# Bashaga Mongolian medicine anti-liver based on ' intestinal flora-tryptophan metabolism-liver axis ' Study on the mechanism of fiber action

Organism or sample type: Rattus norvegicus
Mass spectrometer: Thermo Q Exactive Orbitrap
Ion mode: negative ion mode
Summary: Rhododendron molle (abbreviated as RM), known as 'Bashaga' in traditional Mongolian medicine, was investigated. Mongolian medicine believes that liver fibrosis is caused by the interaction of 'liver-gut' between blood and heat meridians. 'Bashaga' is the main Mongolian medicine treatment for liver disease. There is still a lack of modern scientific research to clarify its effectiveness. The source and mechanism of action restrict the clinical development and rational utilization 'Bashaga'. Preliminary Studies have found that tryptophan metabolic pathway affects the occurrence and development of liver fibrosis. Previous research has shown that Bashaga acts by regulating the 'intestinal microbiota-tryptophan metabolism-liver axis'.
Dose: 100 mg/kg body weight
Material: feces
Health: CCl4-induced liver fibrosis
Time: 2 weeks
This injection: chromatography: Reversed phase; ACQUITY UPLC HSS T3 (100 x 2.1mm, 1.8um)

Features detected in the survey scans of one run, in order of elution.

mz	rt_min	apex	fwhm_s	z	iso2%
433.3319	8.16	3.8e5	13	1	-
501.3216	8.16	3.7e5	9	-	-
616.1577	8.16	2.9e5	9	-	-
601.2465	8.16	2.9e5	9	1	-
618.1539	8.16	2.7e5	9	-	-
469.3318	8.16	1.7e5	9	-	-
343.2486	8.16	1.2e5	20	-	-
565.2829	8.16	8.7e4	9	-	-
591.2909	8.16	8.2e4	7	-	-
259.8160	8.16	6.9e4	63	-	-
546.2805	8.16	6.3e4	11	-	-
618.2359	8.16	5.5e4	15	-	-
207.9305	8.16	4.5e4	24	-	-
112.9979	8.16	4.3e4	44	-	-
379.2154	8.16	4.0e4	35	-	-
148.9690	8.16	3.7e4	70	-	-
248.9214	8.16	3.6e4	31	-	-
563.2689	8.16	3.6e4	11	-	-
145.9405	8.16	3.1e4	20	-	-
289.1807	8.20	3.0e5	9	-	-
725.3958	8.20	2.2e5	11	-	-
219.8448	8.20	1.6e5	101	-	-
207.8360	8.20	1.3e5	98	-	-
489.3218	8.20	1.3e5	11	-	-
407.2105	8.20	1.3e5	11	-	-
443.3159	8.20	1.0e5	22	-	-
536.2081	8.20	9.4e4	7	-	-
639.3947	8.20	8.0e4	15	-	-
605.3146	8.20	5.7e4	9	-	-
435.3113	8.20	4.7e4	22	-	-
407.2797	8.20	4.0e4	11	-	-
441.2664	8.20	3.8e4	9	-	-
603.4257	8.20	3.4e4	11	-	-
523.2724	8.20	2.8e4	13	-	-
683.3845	8.23	2.9e5	9	1	-
221.1540	8.23	2.3e5	7	-	-
447.3477	8.23	1.3e5	31	-	-
353.2696	8.23	9.6e4	13	-	-
352.8532	8.23	4.1e4	76	-	-
461.3272	8.27	3.8e5	11	1	-
451.3431	8.27	2.7e5	9	1	-
441.1925	8.27	1.9e5	24	1	-
335.2590	8.27	1.9e5	9	-	-
489.3585	8.27	1.6e5	44	1	-
525.3219	8.27	1.3e5	13	-	-
582.1966	8.27	1.1e5	11	-	-
519.1354	8.27	8.5e4	24	-	-
584.1928	8.27	5.8e4	7	-	-
332.1738	8.27	4.1e4	35	-	-
477.3053	8.27	3.4e4	48	-	-
243.1962	8.31	3.2e5	9	-	-
445.3320	8.31	1.8e5	15	1	-
606.1920	8.31	1.8e5	9	-	-
469.2958	8.31	1.5e5	13	-	-
458.1828	8.31	1.3e5	24	-	-
485.2904	8.31	9.6e4	11	-	-
595.2359	8.31	8.6e4	9	-	-
371.1526	8.31	6.9e4	13	-	-
524.3669	8.31	5.2e4	57	-	-
123.0075	8.31	3.3e4	15	-	-
123.8933	8.31	2.9e4	17	-	-
161.8835	8.31	2.8e4	20	-	-
537.2888	8.34	5.4e5	15	1	-
437.3115	8.34	4.9e5	11	-	-
467.2776	8.34	2.4e5	22	-	-
240.9016	8.34	2.1e5	85	-	-
568.2178	8.34	1.9e5	9	-	-
503.3374	8.34	1.9e5	11	-	-
213.8825	8.34	1.5e5	50	-	-
361.2381	8.34	1.4e5	11	-	-
583.3360	8.34	1.4e5	11	-	-
421.2953	8.34	1.1e5	13	-	-
218.8758	8.34	1.1e5	85	-	-
570.2138	8.34	1.0e5	9	-	-
700.9070	8.34	1.0e5	50	-	-
506.3574	8.34	9.9e4	11	-	-
950.5808	8.34	8.5e4	22	1	-
551.3948	8.34	7.2e4	76	-	-
287.2225	8.34	7.1e4	7	-	-
293.2486	8.34	6.7e4	11	-	-
249.8916	8.34	6.2e4	22	-	-
506.3240	8.34	5.9e4	9	-	-
405.2644	8.34	5.9e4	11	-	-
389.9213	8.34	4.6e4	41	-	-
220.8724	8.34	4.3e4	39	-	-
170.8698	8.34	3.9e4	55	-	-
190.0137	8.34	3.3e4	55	-	-
491.3192	8.34	3.0e4	15	-	-
602.1786	8.38	3.9e5	9	1	85
124.8899	8.38	3.1e5	17	-	-
493.3011	8.38	3.0e5	11	1	-
417.3007	8.38	2.4e5	11	-	-
373.2374	8.38	2.3e5	9	-	-
247.8920	8.38	2.2e5	83	-	-
561.3270	8.38	1.8e5	9	-	-
425.2308	8.38	8.2e4	13	-	-
656.2164	8.38	7.7e4	6	-	-
188.9322	8.38	6.1e4	107	-	-
245.9029	8.38	5.5e4	50	-	-
351.1844	8.38	5.2e4	11	-	-
